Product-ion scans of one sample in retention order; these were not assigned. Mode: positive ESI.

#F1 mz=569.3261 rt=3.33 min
102.0547 89
146.0932 78
161.0744 100
171.1121 99
173.1303 74
194.0748 79
197.0834 93
203.0623 66
211.1470 84
236.1434 75
266.1194 90
268.1263 99
271.1557 77
284.1541 68
327.2554 71
337.1561 81
350.1194 68
351.1591 85
374.8505 74
394.3991 82
398.4606 88
400.2029 82
401.4138 78
415.1904 71
477.0275 71
486.7083 82
539.9321 82
565.7508 84

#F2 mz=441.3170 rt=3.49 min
116.0694 95
130.0624 9
153.9962 8
169.0905 9
185.1641 100
186.1681 26
196.1322 12
199.1836 8
209.0734 9
213.1589 85
214.1605 19
222.1342 8
223.0398 8
229.1545 31
230.1495 15
231.1641 8
258.9198 8
276.8785 8
297.8970 9
311.1208 8
311.2085 8
319.3109 10
322.0908 9
339.0304 8
368.1730 8
368.2456 9
391.1657 12
432.0128 8

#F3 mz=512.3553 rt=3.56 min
101.0660 7
103.0362 8
107.0832 9
116.0694 30
136.0757 7
143.1188 35
171.1125 100
185.1635 7
199.1811 28
223.1584 7
227.1752 13
229.1519 22
239.1738 15
240.1730 8
284.1981 85
285.1989 32
307.2709 7
323.2021 7
351.2638 7
352.2659 7
355.3487 7
380.3111 8
397.2803 7
406.2411 7
419.2313 7
427.1696 7
441.8294 8
444.1416 7

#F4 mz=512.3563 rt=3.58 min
116.0716 38
120.0428 13
121.0829 14
143.1173 42
155.0822 16
171.1132 100
172.1190 41
177.0968 14
189.0866 14
199.1802 21
217.0470 14
222.9387 17
226.1475 14
227.1782 13
229.1504 14
239.1727 34
240.1856 21
251.1209 29
259.1825 14
277.0971 13
284.1974 100
285.2070 14
288.9993 13
295.1554 17
375.3523 15
409.0785 14
440.2042 16
453.7138 14

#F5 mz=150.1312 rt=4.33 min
91.0532 4
93.0677 3
103.0544 4
106.0651 4
107.0718 4
117.0696 3
118.0669 3
119.0747 4
120.0815 6
132.0740 4
133.0846 5
134.0966 36
135.1043 100
136.1075 14
148.1063 3
150.1280 23

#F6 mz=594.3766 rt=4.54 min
95.0850 14
104.1070 61
116.0748 16
127.0769 11
129.1017 21
132.1027 28
133.1041 14
137.0560 15
145.1064 13
146.0742 11
177.0888 13
221.0794 12
223.0961 11
234.1388 12
252.1500 12
305.0982 11
396.0575 15
440.2625 13
457.0432 12
493.7769 12
495.2639 12
505.1092 14
549.2026 11
558.3354 43
559.3453 26
576.3499 100
577.3525 41
578.3531 18

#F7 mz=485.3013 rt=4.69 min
158.0794 7
158.9675 4
209.1340 5
237.1418 4
241.1674 4
281.1400 5
319.2409 9
320.2523 4
325.1193 4
328.2055 4
337.2522 18
338.2497 11
393.1873 4
395.1709 4
399.1011 4
410.0571 4
412.2851 100
413.2878 25
414.2847 6
430.2956 29
431.2993 12
448.3044 7
449.3075 5
450.3176 5
466.3176 5
476.2703 6
483.2263 5
483.2926 4

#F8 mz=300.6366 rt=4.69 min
123.0398 46
177.0808 51
186.9199 46
196.0848 55
198.0936 60
211.2139 54
216.0805 58
231.1367 51
233.0863 51
235.1266 100
235.1753 48
242.1106 50
244.1317 82
251.1114 56
252.0805 46
253.1371 53
288.1202 56

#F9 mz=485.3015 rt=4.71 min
153.0934 39
158.9649 26
193.1113 29
213.2578 26
223.1911 53
235.1691 33
239.1656 36
246.0095 26
249.1158 31
250.0495 28
254.1954 38
277.0670 30
281.2400 35
305.1398 35
309.1542 28
325.1227 26
333.3994 30
339.1436 27
353.2136 26
374.8547 28
410.8350 27
412.2818 100
413.2903 80
414.2790 29
419.3700 30
441.3026 31
466.8466 32
483.2454 73

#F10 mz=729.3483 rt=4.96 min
158.9650 15
159.0428 13
181.0729 15
192.1446 15
235.0196 12
307.1630 13
323.1808 13
338.3489 13
343.1319 15
351.1223 12
375.2056 11
385.1781 14
397.2187 12
425.5016 14
456.2053 12
461.1708 11
478.2242 13
485.2085 12
493.1456 15
499.2534 11
502.8662 14
514.8119 14
582.7936 13
598.8120 13
603.2241 100
636.2101 12
711.3321 33
727.4191 16

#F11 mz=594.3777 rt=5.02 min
95.0887 29
104.1060 100
106.0456 33
132.1011 33
146.0811 34
170.1112 32
177.0938 33
179.1096 27
201.1384 32
204.0390 29
214.1216 32
309.1294 38
309.1783 32
353.1945 28
356.2079 38
371.3791 44
374.8966 32
398.9334 41
423.2338 31
430.2597 29
431.0114 29
451.7988 35
452.3828 45
465.2993 34
472.2710 40
477.0882 27
537.3408 29
573.1926 35

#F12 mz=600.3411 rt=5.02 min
97.0608 14
104.1076 24
109.1005 12
111.0758 15
124.9965 12
137.0976 14
151.1125 15
161.9849 12
183.1739 13
184.0749 100
189.1683 13
201.1948 14
217.1345 18
257.2079 19
271.1196 13
275.1916 11
287.1692 12
292.0822 12
312.8882 12
314.2133 12
349.1927 13
357.1965 13
443.2357 17
483.8235 13
499.1192 12
504.8310 12
541.3340 12
559.3265 13

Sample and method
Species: Acropora yongei
Instrument: maXis
Extract: 70% methanol
Material: coral tissue extract
Method: C18 UPLC, positive ESI, maXis Q-TOF
Project: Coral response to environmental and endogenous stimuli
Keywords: coral, bleaching, growth, ontogeny
